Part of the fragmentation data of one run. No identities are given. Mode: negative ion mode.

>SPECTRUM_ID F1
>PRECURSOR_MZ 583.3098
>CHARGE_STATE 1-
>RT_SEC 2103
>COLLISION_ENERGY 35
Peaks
227.139 ... 100%,
454.349 ... 94%,
565.370 ... 82%,
337.286 ... 39%,
355.245 ... 31%,
332.195 ... 31%,
493.372 ... 30%,
294.168 ... 23%,
309.313 ... 15%,
293.355 ... 14%,
373.263 ... 14%,
238.194 ... 12%,
183.150 ... 11%,
436.274 ... 11%,
333.207 ... 8%,
243.191 ... 8%,
323.340 ... 7%,
494.341 ... 7%,
245.182 ... 6%,
338.068 ... 6%,
266.086 ... 5%,
475.325 ... 5%,
256.123 ... 4%,
539.518 ... 4%,
267.233 ... 4%,
356.332 ... 4%,
469.531 ... 4%,
205.059 ... 3%
//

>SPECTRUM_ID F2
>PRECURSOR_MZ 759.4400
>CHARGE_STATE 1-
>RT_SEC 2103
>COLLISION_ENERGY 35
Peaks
741.519 ... 100%,
354.255 ... 72%,
549.391 ... 41%,
532.350 ... 32%,
715.353 ... 22%,
714.406 ... 15%,
646.469 ... 15%,
421.399 ... 10%,
258.262 ... 8%,
671.505 ... 6%,
336.268 ... 6%,
517.331 ... 5%,
241.131 ... 3%,
742.473 ... 3%,
670.491 ... 3%,
337.368 ... 3%,
531.493 ... 2%,
724.513 ... 2%
//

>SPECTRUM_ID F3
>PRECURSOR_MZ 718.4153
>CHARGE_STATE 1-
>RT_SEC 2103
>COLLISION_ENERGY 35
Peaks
674.419 ... 100%,
700.433 ... 7%,
277.172 ... 5%,
630.624 ... 4%,
617.497 ... 3%,
489.409 ... 3%
//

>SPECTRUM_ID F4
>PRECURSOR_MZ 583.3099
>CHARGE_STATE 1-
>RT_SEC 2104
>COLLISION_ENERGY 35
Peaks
227.123 ... 100%,
454.324 ... 98%,
565.433 ... 86%,
337.175 ... 50%,
355.238 ... 36%,
332.310 ... 26%,
493.338 ... 22%,
294.271 ... 21%,
373.315 ... 21%,
293.317 ... 21%,
238.069 ... 19%,
323.320 ... 15%,
436.268 ... 15%,
309.341 ... 12%,
183.114 ... 11%,
494.411 ... 10%,
338.132 ... 7%,
539.461 ... 6%,
243.068 ... 6%,
256.253 ... 5%,
356.323 ... 5%,
333.269 ... 5%,
470.412 ... 5%,
267.200 ... 4%,
266.288 ... 4%,
205.016 ... 3%,
564.292 ... 3%,
468.514 ... 3%
//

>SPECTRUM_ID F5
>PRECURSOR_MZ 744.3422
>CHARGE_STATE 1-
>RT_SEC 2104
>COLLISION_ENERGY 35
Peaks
726.419 ... 100%,
727.398 ... 86%,
709.416 ... 9%,
708.468 ... 7%,
484.250 ... 4%,
728.404 ... 3%,
710.347 ... 3%
//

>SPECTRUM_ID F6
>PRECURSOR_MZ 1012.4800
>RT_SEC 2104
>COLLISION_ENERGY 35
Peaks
994.457 ... 100%,
948.491 ... 95%,
866.438 ... 90%,
865.810 ... 42%,
930.506 ... 29%,
995.495 ... 16%,
897.617 ... 15%,
644.395 ... 15%,
845.518 ... 9%,
844.830 ... 6%,
857.534 ... 6%,
931.460 ... 5%,
990.047 ... 5%,
979.500 ... 5%,
833.587 ... 4%,
980.857 ... 4%,
997.522 ... 4%,
989.399 ... 4%,
880.506 ... 3%,
856.817 ... 3%,
580.607 ... 3%,
879.469 ... 3%,
626.359 ... 3%,
836.549 ... 3%,
968.588 ... 2%,
755.386 ... 2%
//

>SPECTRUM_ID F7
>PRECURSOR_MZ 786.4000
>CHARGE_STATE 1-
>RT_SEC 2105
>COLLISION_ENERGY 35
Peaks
769.438 ... 100%,
768.690 ... 30%,
612.354 ... 22%,
751.488 ... 14%,
744.478 ... 13%,
397.291 ... 9%,
750.886 ... 4%,
241.196 ... 3%,
370.237 ... 3%,
526.254 ... 3%,
655.463 ... 3%
//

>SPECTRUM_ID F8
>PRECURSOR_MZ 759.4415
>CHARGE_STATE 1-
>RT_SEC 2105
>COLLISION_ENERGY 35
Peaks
741.490 ... 100%,
354.281 ... 65%,
549.396 ... 44%,
532.339 ... 32%,
715.446 ... 13%,
646.545 ... 10%,
258.191 ... 9%,
421.358 ... 8%,
336.306 ... 7%,
517.486 ... 5%,
241.137 ... 4%,
337.279 ... 4%,
714.324 ... 3%,
742.474 ... 3%
//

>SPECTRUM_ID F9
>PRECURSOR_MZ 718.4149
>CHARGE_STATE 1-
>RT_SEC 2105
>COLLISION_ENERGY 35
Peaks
674.462 ... 100%,
700.477 ... 6%,
277.155 ... 4%,
617.511 ... 4%,
630.505 ... 3%,
675.599 ... 3%,
489.342 ... 2%
//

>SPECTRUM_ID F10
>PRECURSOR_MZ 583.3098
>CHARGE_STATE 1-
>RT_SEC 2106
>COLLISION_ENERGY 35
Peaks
454.396 ... 100%,
227.114 ... 70%,
565.321 ... 53%,
337.184 ... 32%,
355.192 ... 22%,
238.064 ... 17%,
493.357 ... 17%,
293.354 ... 15%,
294.326 ... 15%,
332.283 ... 14%,
436.270 ... 13%,
373.250 ... 12%,
309.227 ... 12%,
183.159 ... 11%,
323.217 ... 8%,
494.482 ... 6%,
223.145 ... 4%,
356.284 ... 4%,
245.107 ... 4%,
341.325 ... 3%,
266.305 ... 3%,
256.142 ... 3%,
338.164 ... 3%,
243.146 ... 3%,
534.320 ... 2%,
392.416 ... 2%
//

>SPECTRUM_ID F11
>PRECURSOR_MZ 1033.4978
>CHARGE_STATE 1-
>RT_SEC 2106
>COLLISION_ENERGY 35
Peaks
1015.529 ... 100%,
1016.492 ... 37%,
985.520 ... 32%,
998.529 ... 22%,
617.375 ... 19%,
1003.657 ... 19%,
918.607 ... 13%,
991.555 ... 12%,
819.576 ... 11%,
971.490 ... 11%,
687.509 ... 8%,
997.582 ... 7%,
968.469 ... 6%,
967.510 ... 5%,
973.566 ... 4%,
887.412 ... 4%,
986.590 ... 4%,
886.689 ... 4%,
950.675 ... 3%,
989.381 ... 3%,
601.412 ... 3%,
669.422 ... 3%,
980.466 ... 3%,
600.392 ... 2%,
704.499 ... 2%
//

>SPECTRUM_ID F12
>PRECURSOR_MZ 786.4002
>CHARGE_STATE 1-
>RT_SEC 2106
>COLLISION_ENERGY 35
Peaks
769.469 ... 100%,
768.573 ... 25%,
612.467 ... 19%,
751.407 ... 15%,
744.547 ... 14%,
397.335 ... 9%,
370.202 ... 4%,
241.185 ... 3%,
630.482 ... 3%,
526.390 ... 3%,
655.375 ... 2%,
353.359 ... 2%
//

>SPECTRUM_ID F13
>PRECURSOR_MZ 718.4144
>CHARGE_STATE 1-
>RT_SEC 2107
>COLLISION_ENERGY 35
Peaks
674.490 ... 100%,
700.429 ... 6%,
277.255 ... 5%,
617.547 ... 4%,
489.412 ... 3%,
630.599 ... 3%
//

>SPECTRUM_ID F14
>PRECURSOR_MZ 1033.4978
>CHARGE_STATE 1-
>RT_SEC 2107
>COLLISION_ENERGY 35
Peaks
1015.514 ... 100%,
1016.505 ... 41%,
985.463 ... 34%,
998.551 ... 28%,
1003.582 ... 23%,
617.480 ... 20%,
887.284 ... 16%,
819.492 ... 12%,
971.477 ... 12%,
918.573 ... 11%,
991.474 ... 11%,
997.583 ... 7%,
968.574 ... 7%,
687.579 ... 7%,
967.513 ... 5%,
986.468 ... 4%,
973.548 ... 4%,
950.545 ... 3%,
704.485 ... 3%,
686.961 ... 3%,
600.519 ... 3%,
980.370 ... 3%,
989.633 ... 3%,
900.388 ... 3%,
958.661 ... 2%
//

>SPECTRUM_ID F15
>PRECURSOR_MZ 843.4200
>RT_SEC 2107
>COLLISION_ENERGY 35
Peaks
825.400 ... 100%,
799.469 ... 38%,
781.439 ... 22%,
807.348 ... 8%,
612.379 ... 5%,
595.330 ... 5%,
467.440 ... 5%,
826.444 ... 4%,
369.351 ... 4%,
763.403 ... 3%,
801.465 ... 3%,
613.396 ... 3%,
454.314 ... 3%,
455.311 ... 2%
//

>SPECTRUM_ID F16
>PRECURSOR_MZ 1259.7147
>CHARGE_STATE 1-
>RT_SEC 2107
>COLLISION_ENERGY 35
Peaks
900.518 ... 100%,
1241.657 ... 37%,
917.557 ... 36%,
1084.677 ... 35%,
1128.697 ... 33%,
1242.638 ... 23%,
864.437 ... 23%,
918.626 ... 22%,
1018.612 ... 15%,
394.361 ... 14%,
562.303 ... 13%,
583.404 ... 13%,
522.403 ... 13%,
857.630 ... 13%,
856.588 ... 11%,
753.490 ... 11%,
773.531 ... 9%,
1197.758 ... 9%,
1219.444 ... 8%,
881.658 ... 7%,
518.524 ... 7%,
789.522 ... 6%,
676.442 ... 5%,
1046.688 ... 4%,
479.367 ... 4%,
461.426 ... 4%,
396.426 ... 4%,
692.332 ... 3%
//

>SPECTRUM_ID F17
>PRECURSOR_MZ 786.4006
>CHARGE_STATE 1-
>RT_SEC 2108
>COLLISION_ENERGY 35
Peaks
769.537 ... 100%,
768.606 ... 27%,
612.444 ... 21%,
744.526 ... 13%,
751.430 ... 12%,
397.315 ... 8%,
526.311 ... 4%,
655.480 ... 4%,
241.157 ... 3%,
370.215 ... 3%,
750.712 ... 3%,
353.298 ... 2%,
630.421 ... 2%,
726.507 ... 2%
//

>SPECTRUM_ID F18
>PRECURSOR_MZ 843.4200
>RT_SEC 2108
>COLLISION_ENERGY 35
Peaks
825.356 ... 100%,
799.496 ... 36%,
781.371 ... 19%,
612.475 ... 9%,
807.420 ... 8%,
826.375 ... 6%,
801.475 ... 6%,
595.397 ... 4%,
369.295 ... 4%,
454.302 ... 4%,
467.353 ... 4%,
613.472 ... 3%,
763.439 ... 3%,
455.299 ... 3%
//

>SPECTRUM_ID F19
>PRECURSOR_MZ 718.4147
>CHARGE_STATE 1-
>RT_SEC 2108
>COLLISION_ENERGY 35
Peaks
674.477 ... 100%,
675.486 ... 36%,
277.145 ... 6%,
700.456 ... 5%,
617.509 ... 4%,
630.590 ... 3%,
489.384 ... 3%,
701.571 ... 2%
//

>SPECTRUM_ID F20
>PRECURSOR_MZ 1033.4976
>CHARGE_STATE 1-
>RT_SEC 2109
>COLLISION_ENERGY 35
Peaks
1015.516 ... 100%,
1016.451 ... 36%,
985.455 ... 28%,
998.517 ... 28%,
1003.534 ... 20%,
617.389 ... 19%,
887.254 ... 15%,
918.611 ... 13%,
991.504 ... 12%,
971.578 ... 12%,
819.556 ... 10%,
687.420 ... 8%,
997.569 ... 6%,
967.571 ... 6%,
968.590 ... 5%,
986.542 ... 4%,
669.480 ... 4%,
973.606 ... 3%,
870.637 ... 3%,
980.531 ... 3%,
704.491 ... 3%,
950.554 ... 2%,
600.356 ... 2%,
878.283 ... 2%,
888.564 ... 2%,
989.434 ... 2%,
958.455 ... 2%,
601.418 ... 2%
//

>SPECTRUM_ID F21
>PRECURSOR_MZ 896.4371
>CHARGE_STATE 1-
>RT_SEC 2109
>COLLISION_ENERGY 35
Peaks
878.466 ... 100%,
848.451 ... 36%,
866.523 ... 31%,
879.443 ... 27%,
781.535 ... 18%,
860.429 ... 15%,
751.457 ... 8%,
830.552 ... 7%,
764.392 ... 6%,
861.442 ... 5%,
849.510 ... 4%,
763.415 ... 4%,
522.384 ... 3%,
636.364 ... 2%
//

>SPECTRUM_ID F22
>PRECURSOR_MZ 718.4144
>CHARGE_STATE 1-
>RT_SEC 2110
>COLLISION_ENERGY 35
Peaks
674.490 ... 100%,
675.448 ... 37%,
277.189 ... 5%,
700.458 ... 5%,
630.603 ... 4%,
617.431 ... 4%,
489.350 ... 3%
//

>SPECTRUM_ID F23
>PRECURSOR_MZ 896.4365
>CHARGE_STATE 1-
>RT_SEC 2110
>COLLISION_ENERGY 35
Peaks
878.476 ... 100%,
848.439 ... 35%,
879.417 ... 30%,
866.448 ... 28%,
781.428 ... 19%,
860.463 ... 14%,
751.555 ... 10%,
764.404 ... 7%,
830.469 ... 5%,
861.535 ... 5%,
763.510 ... 4%,
522.402 ... 4%,
849.367 ... 4%,
720.528 ... 2%,
654.581 ... 2%
//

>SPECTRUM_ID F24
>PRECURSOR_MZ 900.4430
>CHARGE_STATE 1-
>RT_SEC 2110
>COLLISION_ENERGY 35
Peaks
883.529 ... 100%,
882.633 ... 46%,
612.406 ... 40%,
866.474 ... 31%,
858.473 ... 23%,
511.335 ... 23%,
786.483 ... 15%,
769.416 ... 11%,
640.357 ... 10%,
865.641 ... 8%,
881.491 ... 7%,
467.421 ... 6%,
841.542 ... 4%,
370.291 ... 4%,
840.508 ... 3%,
623.126 ... 3%,
494.285 ... 3%,
864.453 ... 3%,
752.462 ... 2%,
849.425 ... 2%,
851.600 ... 2%,
869.435 ... 2%
//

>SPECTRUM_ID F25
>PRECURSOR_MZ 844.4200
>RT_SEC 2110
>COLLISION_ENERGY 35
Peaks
825.401 ... 100%,
826.396 ... 67%,
799.390 ... 33%,
612.366 ... 29%,
800.395 ... 17%,
801.509 ... 16%,
781.341 ... 15%,
454.304 ... 14%,
613.399 ... 13%,
782.353 ... 9%,
802.473 ... 8%,
807.297 ... 8%,
827.528 ... 8%,
595.293 ... 6%,
455.256 ... 5%,
467.242 ... 5%,
583.506 ... 5%,
370.247 ... 4%,
712.458 ... 4%,
369.289 ... 4%,
808.285 ... 4%,
783.530 ... 4%,
696.374 ... 3%,
763.437 ... 3%,
410.307 ... 3%,
697.414 ... 2%,
411.259 ... 2%
//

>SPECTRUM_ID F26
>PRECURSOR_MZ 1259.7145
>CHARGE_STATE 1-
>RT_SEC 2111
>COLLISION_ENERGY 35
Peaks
900.485 ... 100%,
1084.729 ... 48%,
1241.644 ... 41%,
917.592 ... 33%,
1128.551 ... 30%,
918.612 ... 23%,
864.493 ... 17%,
856.619 ... 17%,
1242.723 ... 17%,
394.371 ... 16%,
562.396 ... 16%,
583.487 ... 12%,
753.494 ... 12%,
857.670 ... 10%,
1219.403 ... 10%,
522.352 ... 9%,
1018.612 ... 9%,
773.670 ... 8%,
789.528 ... 8%,
1197.702 ... 8%,
881.485 ... 6%,
675.475 ... 4%,
772.900 ... 3%,
1146.469 ... 3%,
1198.876 ... 3%,
518.444 ... 3%,
479.381 ... 3%,
396.262 ... 3%
//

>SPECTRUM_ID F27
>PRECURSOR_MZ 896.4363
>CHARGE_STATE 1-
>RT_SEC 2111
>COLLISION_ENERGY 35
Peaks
878.437 ... 100%,
848.431 ... 35%,
879.427 ... 27%,
866.447 ... 27%,
781.474 ... 19%,
860.468 ... 17%,
751.569 ... 8%,
830.424 ... 6%,
764.495 ... 6%,
861.561 ... 5%,
763.554 ... 4%,
849.361 ... 4%,
522.312 ... 3%,
654.516 ... 2%,
733.486 ... 2%,
720.451 ... 2%
//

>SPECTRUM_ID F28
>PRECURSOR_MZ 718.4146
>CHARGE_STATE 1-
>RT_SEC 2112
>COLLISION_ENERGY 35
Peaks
674.473 ... 100%,
675.462 ... 37%,
277.236 ... 6%,
700.503 ... 5%,
617.432 ... 4%,
489.365 ... 4%,
630.581 ... 4%,
701.447 ... 3%
//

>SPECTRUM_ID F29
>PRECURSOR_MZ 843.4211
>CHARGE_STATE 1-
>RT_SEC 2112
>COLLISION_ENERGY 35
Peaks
825.430 ... 100%,
826.431 ... 70%,
612.396 ... 35%,
799.371 ... 31%,
801.487 ... 25%,
454.314 ... 18%,
613.457 ... 14%,
800.447 ... 14%,
781.365 ... 13%,
802.486 ... 10%,
827.450 ... 9%,
583.350 ... 8%,
712.413 ... 8%,
782.399 ... 7%,
807.302 ... 7%,
808.469 ... 6%,
455.244 ... 5%,
410.315 ... 5%,
370.382 ... 4%,
595.332 ... 4%,
783.505 ... 4%,
369.310 ... 4%,
467.276 ... 3%,
763.279 ... 3%,
594.418 ... 2%,
352.232 ... 2%,
411.276 ... 2%
//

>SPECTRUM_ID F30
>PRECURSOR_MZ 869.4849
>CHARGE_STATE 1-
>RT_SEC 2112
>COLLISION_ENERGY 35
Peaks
624.416 ... 100%,
852.573 ... 25%,
827.513 ... 21%,
851.491 ... 13%,
713.534 ... 12%,
496.432 ... 11%,
642.476 ... 10%,
582.536 ... 7%,
468.290 ... 5%,
479.498 ... 4%,
722.327 ... 3%,
513.440 ... 3%,
739.488 ... 3%,
850.526 ... 2%,
704.392 ... 2%,
834.585 ... 2%
//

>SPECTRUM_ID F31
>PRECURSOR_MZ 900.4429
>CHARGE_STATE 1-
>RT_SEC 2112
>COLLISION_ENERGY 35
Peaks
883.549 ... 100%,
612.390 ... 34%,
882.516 ... 29%,
866.463 ... 27%,
858.478 ... 24%,
511.417 ... 20%,
786.604 ... 11%,
881.641 ... 9%,
769.526 ... 9%,
865.605 ... 8%,
640.483 ... 6%,
467.312 ... 5%,
840.497 ... 3%,
494.313 ... 3%,
841.533 ... 3%,
370.228 ... 3%,
864.485 ... 3%,
623.433 ... 2%,
630.478 ... 2%,
869.448 ... 2%
//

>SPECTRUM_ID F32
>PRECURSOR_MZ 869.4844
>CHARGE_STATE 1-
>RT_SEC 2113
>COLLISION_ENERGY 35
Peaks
624.457 ... 100%,
827.500 ... 24%,
852.519 ... 19%,
851.675 ... 14%,
496.465 ... 12%,
642.521 ... 11%,
713.493 ... 11%,
582.481 ... 7%,
468.352 ... 4%,
739.313 ... 3%,
513.463 ... 3%,
809.509 ... 3%,
850.887 ... 3%,
834.495 ... 3%,
722.471 ... 2%,
607.491 ... 2%
//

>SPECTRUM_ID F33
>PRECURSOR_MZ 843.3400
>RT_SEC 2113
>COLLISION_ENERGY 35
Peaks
825.415 ... 100%,
612.389 ... 35%,
801.551 ... 24%,
799.391 ... 23%,
826.557 ... 23%,
454.293 ... 16%,
781.342 ... 14%,
807.393 ... 7%,
583.382 ... 5%,
712.433 ... 5%,
370.293 ... 4%,
410.347 ... 4%,
467.311 ... 4%,
783.545 ... 4%,
369.273 ... 3%,
501.345 ... 3%,
455.266 ... 2%,
241.040 ... 2%,
595.453 ... 2%,
352.300 ... 2%
//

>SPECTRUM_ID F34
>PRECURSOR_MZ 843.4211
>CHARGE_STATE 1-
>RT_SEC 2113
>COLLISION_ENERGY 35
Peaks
825.428 ... 100%,
826.440 ... 70%,
612.392 ... 52%,
801.446 ... 30%,
799.384 ... 25%,
454.306 ... 20%,
613.359 ... 16%,
802.461 ... 14%,
800.359 ... 13%,
781.389 ... 12%,
827.406 ... 12%,
583.379 ... 11%,
807.314 ... 9%,
712.411 ... 8%,
782.415 ... 7%,
410.330 ... 6%,
370.198 ... 6%,
455.288 ... 6%,
595.364 ... 6%,
808.393 ... 5%,
783.529 ... 5%,
467.258 ... 4%,
594.339 ... 3%,
241.040 ... 3%,
352.145 ... 3%,
369.233 ... 3%,
501.298 ... 3%,
713.467 ... 3%
//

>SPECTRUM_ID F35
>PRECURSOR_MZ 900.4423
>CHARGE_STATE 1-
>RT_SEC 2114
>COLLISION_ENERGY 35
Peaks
883.514 ... 100%,
882.654 ... 44%,
612.441 ... 35%,
866.498 ... 35%,
858.476 ... 29%,
511.306 ... 22%,
786.541 ... 13%,
769.547 ... 13%,
881.490 ... 10%,
640.390 ... 9%,
865.566 ... 7%,
840.462 ... 5%,
467.474 ... 5%,
841.518 ... 3%,
370.211 ... 3%,
494.316 ... 3%,
851.594 ... 3%,
864.420 ... 3%,
768.914 ... 3%,
630.437 ... 3%,
594.411 ... 2%,
869.587 ... 2%,
752.392 ... 2%
//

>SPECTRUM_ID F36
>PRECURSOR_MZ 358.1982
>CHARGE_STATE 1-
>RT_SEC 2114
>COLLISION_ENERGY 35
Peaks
340.242 ... 100%,
227.099 ... 10%,
166.135 ... 8%,
209.084 ... 8%,
130.117 ... 5%,
229.178 ... 2%,
210.121 ... 2%
//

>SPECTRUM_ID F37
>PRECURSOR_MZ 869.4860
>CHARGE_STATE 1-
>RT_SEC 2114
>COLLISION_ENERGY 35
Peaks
624.446 ... 100%,
827.541 ... 23%,
852.487 ... 21%,
851.408 ... 16%,
496.382 ... 14%,
713.498 ... 12%,
642.483 ... 11%,
582.427 ... 6%,
468.379 ... 4%,
479.290 ... 3%,
607.482 ... 3%,
513.477 ... 3%,
722.413 ... 3%,
809.481 ... 3%,
454.360 ... 3%
//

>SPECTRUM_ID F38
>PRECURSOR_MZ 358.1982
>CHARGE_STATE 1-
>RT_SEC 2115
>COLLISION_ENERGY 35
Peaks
340.257 ... 100%,
227.134 ... 11%,
209.106 ... 8%,
166.045 ... 7%,
130.109 ... 5%,
210.069 ... 3%,
229.156 ... 2%
//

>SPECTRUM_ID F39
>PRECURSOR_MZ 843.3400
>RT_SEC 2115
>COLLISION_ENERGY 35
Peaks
825.413 ... 100%,
612.418 ... 40%,
801.435 ... 32%,
826.442 ... 28%,
799.384 ... 24%,
454.321 ... 19%,
781.405 ... 15%,
807.408 ... 9%,
583.419 ... 8%,
712.320 ... 7%,
783.532 ... 6%,
595.315 ... 5%,
370.191 ... 5%,
410.411 ... 4%,
369.263 ... 3%,
763.483 ... 3%,
467.253 ... 3%,
594.494 ... 3%,
352.266 ... 3%,
808.537 ... 3%,
613.403 ... 3%
//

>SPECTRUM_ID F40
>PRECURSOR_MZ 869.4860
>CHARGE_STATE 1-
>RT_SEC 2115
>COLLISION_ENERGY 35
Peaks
624.445 ... 100%,
625.442 ... 32%,
852.502 ... 31%,
827.508 ... 18%,
713.436 ... 14%,
851.479 ... 14%,
496.444 ... 13%,
642.444 ... 12%,
853.470 ... 10%,
582.408 ... 8%,
828.578 ... 8%,
714.461 ... 4%,
643.562 ... 4%,
513.545 ... 3%,
468.363 ... 3%,
583.373 ... 3%,
564.416 ... 3%,
810.441 ... 3%,
479.399 ... 3%,
607.504 ... 2%,
497.392 ... 2%,
722.646 ... 2%,
834.466 ... 2%,
695.442 ... 2%,
399.427 ... 2%
//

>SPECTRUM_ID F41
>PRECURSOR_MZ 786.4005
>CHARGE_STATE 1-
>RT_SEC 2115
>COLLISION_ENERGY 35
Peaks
769.492 ... 100%,
770.425 ... 71%,
768.605 ... 22%,
612.386 ... 14%,
751.463 ... 14%,
744.503 ... 12%,
613.485 ... 10%,
745.506 ... 10%,
752.420 ... 10%,
397.281 ... 9%,
526.287 ... 4%,
398.386 ... 3%,
241.169 ... 3%,
655.540 ... 3%,
370.282 ... 3%,
353.364 ... 3%,
750.446 ... 2%,
630.497 ... 2%
//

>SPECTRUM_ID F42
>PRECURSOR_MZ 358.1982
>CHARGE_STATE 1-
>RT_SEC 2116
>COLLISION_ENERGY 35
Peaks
340.251 ... 100%,
227.098 ... 9%,
209.134 ... 9%,
166.070 ... 8%,
130.101 ... 4%,
229.191 ... 3%,
296.268 ... 2%
//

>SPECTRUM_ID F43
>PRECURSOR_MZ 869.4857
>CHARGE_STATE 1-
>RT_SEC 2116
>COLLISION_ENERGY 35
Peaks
624.476 ... 100%,
625.445 ... 31%,
852.507 ... 28%,
827.549 ... 20%,
642.429 ... 13%,
496.451 ... 13%,
851.506 ... 12%,
713.449 ... 12%,
853.572 ... 8%,
582.422 ... 7%,
828.636 ... 7%,
513.431 ... 4%,
643.456 ... 4%,
468.287 ... 4%,
714.540 ... 4%,
607.427 ... 4%,
583.489 ... 3%,
479.491 ... 2%,
722.440 ... 2%,
564.426 ... 2%,
497.467 ... 2%,
809.436 ... 2%,
834.474 ... 2%,
469.428 ... 2%
//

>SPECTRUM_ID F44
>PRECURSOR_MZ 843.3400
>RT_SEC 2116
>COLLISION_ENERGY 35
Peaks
825.392 ... 100%,
612.386 ... 38%,
801.513 ... 26%,
826.439 ... 25%,
799.405 ... 24%,
454.262 ... 17%,
781.430 ... 16%,
807.358 ... 7%,
583.415 ... 7%,
712.374 ... 7%,
783.429 ... 5%,
410.302 ... 4%,
370.279 ... 4%,
763.396 ... 4%,
467.367 ... 3%,
352.209 ... 3%,
369.387 ... 3%,
455.203 ... 3%,
808.402 ... 2%,
594.283 ... 2%,
595.250 ... 2%,
630.413 ... 2%,
613.346 ... 2%
//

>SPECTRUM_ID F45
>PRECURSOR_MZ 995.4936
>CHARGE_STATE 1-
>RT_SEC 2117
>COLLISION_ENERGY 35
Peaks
951.544 ... 100%,
977.593 ... 11%,
894.522 ... 3%
//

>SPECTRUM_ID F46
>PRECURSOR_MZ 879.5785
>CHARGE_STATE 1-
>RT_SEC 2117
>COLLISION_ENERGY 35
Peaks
862.664 ... 100%,
837.600 ... 72%,
509.414 ... 53%,
655.571 ... 24%,
861.987 ... 16%,
733.646 ... 8%,
542.566 ... 7%,
638.559 ... 7%,
622.520 ... 7%,
863.653 ... 6%,
467.508 ... 6%,
525.501 ... 4%,
353.409 ... 4%,
492.434 ... 4%,
838.697 ... 4%,
577.516 ... 3%,
481.500 ... 2%,
835.787 ... 2%
//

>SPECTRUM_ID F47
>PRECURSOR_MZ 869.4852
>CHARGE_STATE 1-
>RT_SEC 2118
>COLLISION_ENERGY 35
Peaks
624.443 ... 100%,
625.435 ... 36%,
852.510 ... 30%,
827.515 ... 20%,
713.412 ... 14%,
642.461 ... 13%,
851.531 ... 12%,
853.569 ... 12%,
496.394 ... 11%,
828.617 ... 7%,
582.397 ... 7%,
468.375 ... 5%,
479.292 ... 4%,
583.475 ... 4%,
714.490 ... 3%,
513.448 ... 3%,
643.507 ... 3%,
497.551 ... 3%,
722.433 ... 3%,
834.474 ... 3%,
607.388 ... 3%,
809.644 ... 2%
//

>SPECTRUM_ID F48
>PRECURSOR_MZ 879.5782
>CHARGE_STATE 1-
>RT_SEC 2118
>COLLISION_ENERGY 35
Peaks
862.632 ... 100%,
837.639 ... 70%,
509.468 ... 51%,
655.530 ... 25%,
467.546 ... 8%,
733.590 ... 8%,
542.487 ... 8%,
622.516 ... 7%,
838.646 ... 6%,
861.647 ... 6%,
638.541 ... 6%,
863.708 ... 6%,
492.456 ... 5%,
577.529 ... 4%,
768.673 ... 4%,
353.342 ... 3%,
525.321 ... 2%,
500.501 ... 2%
//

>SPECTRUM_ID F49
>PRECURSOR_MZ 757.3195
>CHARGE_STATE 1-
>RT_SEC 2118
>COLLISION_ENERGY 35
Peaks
713.334 ... 100%,
669.448 ... 19%,
739.479 ... 3%
//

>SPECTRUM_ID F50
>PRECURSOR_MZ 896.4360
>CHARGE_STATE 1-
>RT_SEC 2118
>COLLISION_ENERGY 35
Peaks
878.489 ... 100%,
879.449 ... 71%,
848.489 ... 28%,
866.535 ... 25%,
849.491 ... 18%,
781.503 ... 17%,
860.505 ... 14%,
880.501 ... 13%,
867.599 ... 11%,
861.479 ... 10%,
782.539 ... 9%,
764.427 ... 7%,
751.534 ... 7%,
830.474 ... 5%,
831.457 ... 4%,
522.419 ... 3%,
752.584 ... 3%,
654.451 ... 3%,
636.451 ... 3%,
862.440 ... 3%,
765.405 ... 2%,
763.370 ... 2%,
746.490 ... 2%
//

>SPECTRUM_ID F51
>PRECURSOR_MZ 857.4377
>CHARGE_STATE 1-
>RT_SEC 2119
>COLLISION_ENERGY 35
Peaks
612.389 ... 100%,
815.536 ... 71%,
839.554 ... 64%,
840.606 ... 61%,
468.304 ... 38%,
597.446 ... 17%,
838.860 ... 17%,
726.359 ... 16%,
822.548 ... 14%,
797.564 ... 13%,
370.163 ... 12%,
424.406 ... 9%,
352.139 ... 7%,
630.365 ... 6%,
241.203 ... 5%,
821.466 ... 5%,
501.301 ... 4%,
594.402 ... 4%,
728.525 ... 4%,
795.502 ... 3%,
579.465 ... 3%,
380.402 ... 3%,
426.322 ... 3%,
486.387 ... 3%,
812.532 ... 2%,
779.401 ... 2%,
813.471 ... 2%,
796.945 ... 2%
//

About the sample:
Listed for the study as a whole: food metagenome, blank sample
Acquired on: LTQ-FT (Thermo Fisher Scientific)
Sample: food: Cheeses (processed); organism: food metagenome
Title: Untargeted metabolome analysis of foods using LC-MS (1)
